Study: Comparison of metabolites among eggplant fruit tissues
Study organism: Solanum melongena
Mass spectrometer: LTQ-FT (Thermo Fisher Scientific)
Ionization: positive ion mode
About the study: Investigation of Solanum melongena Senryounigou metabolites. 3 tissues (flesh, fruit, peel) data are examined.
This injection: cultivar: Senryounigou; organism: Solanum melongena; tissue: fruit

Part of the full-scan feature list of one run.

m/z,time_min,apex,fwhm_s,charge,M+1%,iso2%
1118.598,22.84,1.2e3,26,-,-,-
1101.533,22.88,1.3e3,22,-,-,-
378.050,22.92,6.7e2,12,-,-,-
380.026,22.96,9.9e2,10,-,-,-
266.233,23.01,2.3e3,10,-,-,-
1102.617,23.01,1.4e3,39,-,-,-
1124.592,23.01,7.5e2,17,-,-,-
1102.545,23.05,1.0e3,21,-,-,-
610.259,23.13,1.8e3,23,-,-,-
1101.613,23.13,1.8e3,211,-,-,-
380.022,23.13,1.4e3,77,-,-,-
378.051,23.13,1.1e3,18,-,-,-
610.247,23.13,8.7e2,13,-,-,-
477.225,23.17,3.0e3,6,-,-,-
269.816,23.17,2.3e3,21,-,-,-
551.352,23.17,1.8e3,28,-,-,-
956.366,23.17,1.6e3,8,-,-,-
304.641,23.17,1.5e3,43,-,-,-
188.017,23.17,8.6e2,18,-,-,-
405.197,23.20,1.4e3,16,-,-,-
811.374,23.20,1.1e3,79,-,-,-
609.321,23.20,9.1e2,85,-,-,-
540.925,23.20,7.8e2,23,-,-,-
810.895,23.23,1.7e3,28,-,-,-
810.850,23.23,1.5e3,28,-,-,-
379.029,23.23,8.9e2,202,-,-,-
1132.740,23.27,1.2e3,11,-,-,-
377.041,23.31,1.9e3,28,-,-,-
378.029,23.31,1.9e3,137,-,-,-
1117.715,23.35,3.2e3,12,-,-,-
1152.492,23.39,2.7e3,15,1,79,-
1153.640,23.39,1.5e3,18,-,-,-
380.026,23.39,1.4e3,18,-,-,-
1147.760,23.43,1.1e3,39,-,-,-
810.394,23.47,1.5e3,15,-,-,-
1118.859,23.47,9.4e2,29,-,-,-
266.233,23.52,2.1e3,33,-,-,-
376.014,23.52,8.7e2,20,-,-,-
378.016,23.56,2.4e3,75,-,-,-
198.185,23.56,1.2e3,53,-,-,-
1118.777,23.60,2.6e3,39,-,-,-
376.019,23.64,2.4e3,16,-,-,-
1140.705,23.64,9.7e2,16,-,-,-
235.176,23.69,2.5e3,80,-,-,-
911.419,23.69,1.7e3,41,-,-,-
625.291,23.69,6.4e2,16,-,-,-
810.396,23.73,1.7e3,31,-,-,-
1102.616,23.73,1.1e3,26,-,-,-
188.017,23.73,9.9e2,46,-,-,-
1494.576,23.78,1.7e3,21,-,-,-
1119.643,23.78,8.2e2,24,-,-,-
1123.772,23.78,7.0e2,21,-,-,-
469.363,23.82,7.9e2,29,-,-,-
1139.569,23.87,1.0e3,29,-,-,-
540.612,23.95,3.3e3,74,-,-,-
1140.617,23.95,9.3e2,25,-,-,-
608.775,23.95,8.5e2,13,-,-,-
376.010,23.95,5.6e2,23,-,-,-
381.026,23.95,5.0e2,18,-,-,-
812.420,24.00,9.9e2,30,-,-,-
469.354,24.04,2.8e3,140,-,-,-
810.483,24.04,9.5e2,199,-,-,-
377.031,24.04,7.1e2,28,-,-,-
540.947,24.08,3.1e3,84,-,-,-
608.274,24.12,1.2e3,33,-,-,-
198.185,24.12,9.2e2,34,-,-,-
189.015,24.12,7.5e2,31,-,-,-
810.503,24.12,6.2e2,43,-,-,-
391.285,24.17,2.1e3,64,-,-,-
1015.382,24.17,1.6e3,25,-,-,-
249.206,24.17,1.4e3,58,-,-,-
1032.409,24.17,1.0e3,18,-,-,-
610.299,24.17,8.7e2,74,-,-,-
540.958,24.17,5.5e2,10,-,-,-
811.398,24.21,1.3e3,38,-,-,-
1103.627,24.21,6.8e2,20,-,-,-
1119.780,24.25,1.8e3,139,1,47,-
1123.548,24.25,6.2e2,20,-,-,-
266.226,24.25,6.2e2,18,-,-,-
376.019,24.29,2.3e3,36,-,-,-
1140.705,24.29,7.2e2,15,-,-,-
377.044,24.33,1.1e3,48,-,-,-
1120.828,24.33,8.8e2,28,-,-,-
811.352,24.33,7.4e2,54,-,-,-
1139.562,24.38,8.5e2,35,-,-,-
610.310,24.38,7.6e2,38,-,-,-
380.012,24.38,6.7e2,36,-,-,-
612.210,24.42,6.5e2,25,-,-,-
117.590,24.42,5.7e2,23,-,-,-
1118.778,24.46,2.8e3,23,-,-,-
378.016,24.46,2.1e3,15,-,-,-
1131.563,24.46,1.5e3,15,1,60,-
1124.708,24.46,1.3e3,76,-,-,-
1102.538,24.46,1.1e3,209,-,-,-
405.203,24.46,1.1e3,76,-,-,-
266.228,24.46,8.1e2,25,-,-,-
189.015,24.46,6.9e2,15,-,-,-
376.019,24.50,2.2e3,10,-,-,-
625.249,24.50,9.5e2,96,-,-,-
1030.393,24.54,2.2e3,13,-,-,-
1146.757,24.54,1.3e3,40,-,-,-
1103.758,24.54,9.6e2,25,-,-,-
378.016,24.59,2.3e3,33,-,-,-
1125.681,24.59,1.2e3,30,-,-,-
377.041,24.63,2.0e3,99,-,-,-
810.828,24.63,1.5e3,204,2,58,-
1123.594,24.63,9.9e2,59,-,-,-
377.031,24.63,5.7e2,15,-,-,-
304.624,24.63,5.1e2,18,-,-,-
1123.704,24.67,1.6e3,25,-,-,-
1139.702,24.67,1.3e3,38,-,-,-
235.177,24.71,2.4e3,65,-,-,-
609.319,24.71,8.0e2,28,-,-,-
376.032,24.76,1.9e3,506,-,-,-
811.945,24.76,6.3e2,20,-,-,-
810.873,24.80,2.5e3,785,-,-,-
379.045,24.80,9.0e2,135,-,-,-
380.026,24.84,9.3e2,71,-,-,-
469.339,24.84,8.0e2,25,-,-,-
811.328,24.84,7.3e2,85,-,-,-
609.202,24.84,6.1e2,23,-,-,-
224.186,24.88,2.3e3,20,-,-,-
1017.397,24.88,1.7e3,13,1,62,-
1103.784,24.88,8.9e2,18,-,-,-
117.589,24.88,8.9e2,107,-,-,-
188.018,24.88,8.5e2,61,-,-,-
810.962,24.92,1.9e3,599,-,-,-
540.622,24.92,7.0e2,13,-,-,-
1119.601,24.96,1.0e3,31,-,-,-
1125.709,24.96,6.5e2,25,-,-,-
1147.759,25.01,1.0e3,53,-,-,-
236.184,25.05,2.1e3,58,-,-,-
1102.580,25.05,1.1e3,213,-,-,-
1101.823,25.05,1.0e3,102,-,-,-
377.022,25.05,5.9e2,28,-,-,-
810.371,25.09,3.3e3,716,-,-,-
610.234,25.09,1.3e3,46,-,-,-
610.312,25.09,7.6e2,17,-,-,-
378.016,25.17,2.4e3,15,-,-,-
1119.859,25.17,7.4e2,20,-,-,-
524.372,25.22,2.2e3,50,-,-,-
376.019,25.26,2.1e3,35,-,-,-
376.053,25.26,1.3e3,59,-,-,-
1120.784,25.26,9.0e2,69,-,-,-
198.185,25.30,1.3e3,59,-,-,-
379.033,25.30,8.4e2,28,-,-,-
610.247,25.30,7.3e2,18,-,-,-
1032.409,25.35,3.3e3,21,1,72,-
1015.310,25.35,1.3e3,18,-,-,-
1121.732,25.35,1.2e3,16,-,-,-
378.007,25.35,8.1e2,18,-,-,-
609.321,25.35,6.8e2,16,-,-,-
235.168,25.35,6.0e2,31,-,-,-
1119.695,25.39,2.4e3,28,-,-,-
377.044,25.39,1.1e3,43,-,-,-
189.015,25.39,8.2e2,36,-,-,-
376.013,25.39,7.3e2,18,-,-,-
117.589,25.39,7.3e2,64,-,-,-
811.397,25.43,1.2e3,21,-,-,-
376.019,25.48,2.4e3,23,-,-,-
1119.636,25.48,1.3e3,130,-,-,-
610.311,25.48,1.2e3,106,-,-,-
308.001,25.48,9.9e2,26,-,-,-
1118.597,25.48,9.0e2,33,-,-,-
405.448,25.48,8.7e2,29,-,-,-
540.612,25.56,3.2e3,23,-,-,-
1494.568,25.56,1.4e3,104,-,-,-
382.029,25.56,1.2e3,76,-,-,-
1013.365,25.56,8.9e2,18,-,-,-
1015.425,25.56,8.1e2,31,-,-,-
1123.550,25.56,6.9e2,36,-,-,-
235.188,25.56,5.8e2,23,-,-,-
266.227,25.61,5.6e2,34,-,-,-
1103.751,25.65,8.1e2,46,-,-,-
1123.512,25.65,7.8e2,43,-,-,-
810.943,25.69,2.4e3,566,-,-,-
609.242,25.69,1.4e3,100,-,-,-
610.299,25.69,1.1e3,130,-,-,-
573.353,25.73,2.5e3,13,1,50,-
1102.824,25.78,7.9e2,21,-,-,-
379.033,25.78,7.7e2,23,-,-,-
377.041,25.82,2.3e3,44,-,-,-
1139.743,25.82,1.1e3,109,-,-,-
1123.774,25.82,1.1e3,107,-,-,-
1139.562,25.82,9.3e2,80,-,-,-
551.342,25.82,7.4e2,23,-,-,-
249.206,25.86,1.4e3,23,-,-,-
376.018,25.91,2.2e3,18,1,29,39
470.358,25.91,1.5e3,46,-,-,-
1147.762,25.91,9.7e2,36,-,-,-
1119.602,25.91,6.5e2,21,-,-,-
611.287,25.95,1.3e3,59,-,-,-
559.342,25.95,1.0e3,41,-,-,-
405.209,25.95,6.9e2,21,-,-,-
575.394,25.95,5.5e2,33,-,-,-
551.854,25.99,1.8e3,117,-,-,-
1123.512,25.99,8.1e2,13,-,-,-
608.274,25.99,7.7e2,18,-,-,-
609.178,25.99,5.4e2,21,-,-,-
391.284,26.03,2.1e3,185,-,-,-
1123.549,26.03,8.3e2,46,-,-,-
1123.740,26.03,7.5e2,21,-,-,-
782.460,26.08,1.2e3,23,-,-,-
377.030,26.08,8.1e2,56,-,-,-
188.014,26.08,6.6e2,23,-,-,-
610.212,26.12,6.6e2,13,-,-,-
1124.709,26.16,1.5e3,39,-,-,-
377.041,26.16,1.4e3,18,-,-,-
1494.560,26.21,1.4e3,28,-,-,-
524.363,26.21,1.1e3,31,-,-,-
1140.706,26.25,1.1e3,95,-,-,-
626.280,26.25,1.0e3,15,-,-,-
236.179,26.25,5.9e2,57,-,-,-
266.232,26.29,2.0e3,65,-,-,-
1123.595,26.29,1.0e3,23,-,-,-
810.985,26.29,7.4e2,18,-,-,-
1119.599,26.29,7.1e2,18,-,-,-
198.185,26.29,6.7e2,26,-,-,-
1119.557,26.33,1.1e3,20,-,-,-
625.290,26.33,7.1e2,13,-,-,-
576.374,26.37,1.9e3,20,-,-,-
249.206,26.37,1.6e3,83,-,-,-
608.774,26.37,8.3e2,35,-,-,-
379.039,26.42,3.2e3,25,-,-,-
1017.398,26.42,2.7e3,20,1,46,-
236.184,26.42,2.4e3,72,-,-,-
1034.426,26.46,2.1e3,23,1,52,-
1125.683,26.46,1.5e3,90,-,-,-
378.016,26.51,2.3e3,85,-,-,-
376.019,26.51,2.0e3,10,-,-,-
189.015,26.51,1.2e3,67,-,-,-
1124.513,26.51,8.0e2,20,-,-,-
380.014,26.55,5.9e2,15,-,-,-
524.362,26.59,1.4e3,38,-,-,-
811.464,26.59,1.0e3,58,-,-,-
1018.419,26.59,7.7e2,15,-,-,-
376.010,26.59,7.2e2,62,-,-,-
524.332,26.59,6.1e2,15,-,-,-
600.271,26.63,3.4e3,10,-,-,-
496.306,26.63,1.3e3,15,-,-,-
377.048,26.63,7.2e2,30,-,-,-
559.362,26.63,6.6e2,23,-,-,-
188.018,26.67,1.0e3,79,-,-,-
380.027,26.67,9.7e2,113,-,-,-
610.270,26.67,9.0e2,33,-,-,-
551.341,26.67,6.8e2,20,-,-,-
376.019,26.72,2.3e3,20,-,-,-
380.022,26.72,1.4e3,139,-,-,-
780.443,26.72,1.1e3,20,-,-,-
1123.585,26.72,7.7e2,20,-,-,-
377.032,26.72,7.2e2,22,-,-,-
663.301,26.76,2.0e3,25,-,-,-
645.291,26.76,2.0e3,15,-,-,-
609.320,26.76,9.4e2,34,-,-,-
663.271,26.76,7.7e2,20,-,-,-
625.291,26.76,7.4e2,12,-,-,-
796.476,26.80,6.8e2,30,-,-,-
524.342,26.80,6.8e2,30,-,-,-
378.016,26.84,2.2e3,17,1,23,-
378.050,26.84,1.1e3,60,-,-,-
1123.509,26.84,9.9e2,36,-,-,-
266.227,26.84,8.3e2,32,-,-,-
379.038,26.88,3.0e3,17,-,-,-
794.459,26.88,2.2e3,19,-,-,-
524.363,26.88,1.9e3,26,-,-,-
782.460,26.88,1.2e3,26,-,-,-
1119.555,26.88,7.9e2,26,-,-,-
810.395,26.92,2.0e3,30,-,-,-
795.464,26.92,1.9e3,14,-,-,-
1119.600,26.92,8.3e2,39,-,-,-
1494.557,26.96,1.1e3,31,-,-,-
811.353,26.96,9.2e2,18,-,-,-
235.177,27.00,2.4e3,38,1,22,-
380.042,27.00,1.3e3,29,-,-,-
559.352,27.00,1.3e3,120,-,-,-
376.048,27.03,1.9e3,337,-,-,-
524.263,27.03,1.9e3,14,-,-,-
626.279,27.03,1.4e3,24,-,-,-
1140.746,27.03,1.2e3,95,-,-,-
1124.734,27.03,1.1e3,14,-,-,-
1124.709,27.07,2.2e3,20,-,-,-
377.041,27.07,1.8e3,69,-,-,-
378.016,27.11,2.1e3,9,-,-,-
525.380,27.11,1.3e3,39,-,-,-
380.012,27.11,6.7e2,25,-,-,-
541.281,27.15,2.2e3,57,-,-,-
1119.779,27.15,2.0e3,54,-,-,-
610.299,27.15,9.5e2,20,-,-,-
376.044,27.19,2.4e3,656,-,-,-
1134.746,27.19,1.3e3,13,-,-,-
1029.399,27.19,1.2e3,25,-,-,-
235.186,27.19,1.1e3,35,-,-,-
810.294,27.19,8.5e2,23,-,-,-
810.483,27.19,5.7e2,14,-,-,-
810.461,27.22,2.3e3,48,-,-,-
1139.568,27.22,1.2e3,52,-,-,-
810.393,27.22,1.1e3,11,-,-,-
497.297,27.22,1.1e3,22,-,-,-
680.328,27.26,3.4e3,13,-,-,-
561.354,27.26,3.2e3,18,-,-,-
189.015,27.26,1.0e3,11,-,-,-
304.641,27.30,1.4e3,142,-,-,-
380.038,27.33,2.0e3,95,-,-,-
380.027,27.33,7.9e2,30,-,-,-
1141.660,27.37,3.4e3,64,-,-,-
379.038,27.37,3.2e3,25,-,-,-
224.186,27.37,1.3e3,81,-,-,-
1104.616,27.37,1.2e3,53,-,-,-
810.393,27.41,1.6e3,18,-,-,-
522.356,27.41,1.5e3,95,-,-,-
198.185,27.41,1.4e3,34,-,-,-
811.375,27.41,1.3e3,47,-,-,-
447.251,27.41,1.0e3,24,-,-,-
482.308,27.41,9.4e2,121,-,-,-
610.234,27.41,8.8e2,45,-,-,-
378.016,27.44,2.7e3,27,-,-,-
1132.648,27.44,1.4e3,113,-,-,-
1139.742,27.44,1.3e3,29,-,-,-
745.501,27.44,9.3e2,9,-,-,-
540.592,27.44,8.6e2,29,-,-,-
376.058,27.44,6.6e2,29,-,-,-
524.363,27.48,2.8e3,33,-,-,-
1139.614,27.48,1.7e3,95,-,-,-
469.354,27.52,3.4e3,429,-,-,-
379.038,27.52,3.1e3,29,-,-,-
796.475,27.52,3.0e3,35,1,54,-
609.307,27.52,2.9e3,673,-,-,-
1146.756,27.52,1.8e3,152,-,-,-
266.233,27.52,1.8e3,36,-,-,-
496.374,27.52,7.9e2,11,-,-,-
811.920,27.56,3.1e3,67,-,-,-
496.329,27.56,2.5e3,47,-,-,-
304.634,27.56,1.9e3,347,-,-,-
1124.737,27.56,1.1e3,31,-,-,-
1123.552,27.56,9.1e2,62,-,-,-
376.019,27.59,2.3e3,67,-,-,-
575.370,27.59,1.9e3,13,-,-,-
1139.700,27.59,1.6e3,120,-,-,-
188.017,27.59,1.2e3,69,-,-,-
1102.539,27.59,1.1e3,16,-,-,-
248.671,27.59,1.0e3,27,-,-,-
1102.827,27.59,6.2e2,11,-,-,-
266.227,27.59,6.0e2,20,-,-,-
496.350,27.63,3.4e3,62,-,-,-
236.184,27.63,2.8e3,35,-,-,-
566.310,27.63,2.3e3,13,-,-,-
248.166,27.63,1.6e3,82,-,-,-
1139.565,27.63,1.2e3,24,-,-,-
248.161,27.63,1.1e3,37,-,-,-
1119.556,27.67,9.8e2,31,-,-,-
496.358,27.70,2.9e3,89,-,-,-
602.286,27.70,2.9e3,9,-,-,-
496.365,27.70,1.9e3,87,-,-,-
1118.851,27.70,1.5e3,27,-,-,-
610.246,27.70,1.1e3,60,-,-,-
248.171,27.70,8.2e2,29,-,-,-
665.287,27.74,1.6e3,15,-,-,-
1119.644,27.74,1.3e3,56,-,-,-
378.051,27.74,1.2e3,99,-,-,-
665.348,27.74,1.2e3,18,-,-,-
497.309,27.74,1.1e3,22,-,-,-
610.310,27.74,1.0e3,29,-,-,-
248.168,27.74,8.1e2,40,-,-,-
610.212,27.74,7.4e2,20,-,-,-
189.015,27.74,7.0e2,33,-,-,-
497.352,27.78,2.7e3,85,-,-,-
378.046,27.78,1.8e3,179,-,-,-
497.318,27.78,1.2e3,13,-,-,-
682.357,27.78,9.0e2,18,-,-,-
625.291,27.78,8.0e2,44,-,-,-
248.668,27.81,1.1e3,76,-,-,-
376.013,27.85,8.9e2,67,-,-,-
559.342,27.89,1.1e3,95,-,-,-
551.330,27.89,9.5e2,26,-,-,-
610.233,27.89,8.7e2,27,-,-,-
248.672,27.89,8.2e2,11,-,-,-
1102.582,27.89,7.9e2,22,-,-,-
498.351,27.92,8.2e2,13,-,-,-
497.360,27.96,1.7e3,62,-,-,-
1102.827,27.96,8.1e2,13,-,-,-
117.589,27.96,7.4e2,20,-,-,-
1119.855,28.00,8.4e2,9,-,-,-
248.162,28.00,6.9e2,15,-,-,-
380.012,28.03,8.0e2,47,-,-,-
377.043,28.07,1.9e3,18,-,-,-
1120.697,28.07,1.4e3,24,-,-,-
1140.704,28.07,1.2e3,91,-,-,-
405.448,28.07,1.1e3,49,-,-,-
1119.557,28.07,9.8e2,43,-,-,-
526.276,28.11,1.4e3,13,-,-,-
611.287,28.11,1.4e3,40,-,-,-
198.185,28.11,1.3e3,20,-,-,-
811.395,28.11,1.1e3,18,-,-,-
376.058,28.11,5.5e2,22,-,-,-
666.321,28.14,3.2e3,20,-,-,-
524.333,28.14,1.8e3,79,-,-,-
1494.557,28.14,1.7e3,24,-,-,-
224.186,28.14,1.3e3,29,-,-,-
524.409,28.14,8.6e2,59,-,-,-
380.027,28.14,8.6e2,38,-,-,-
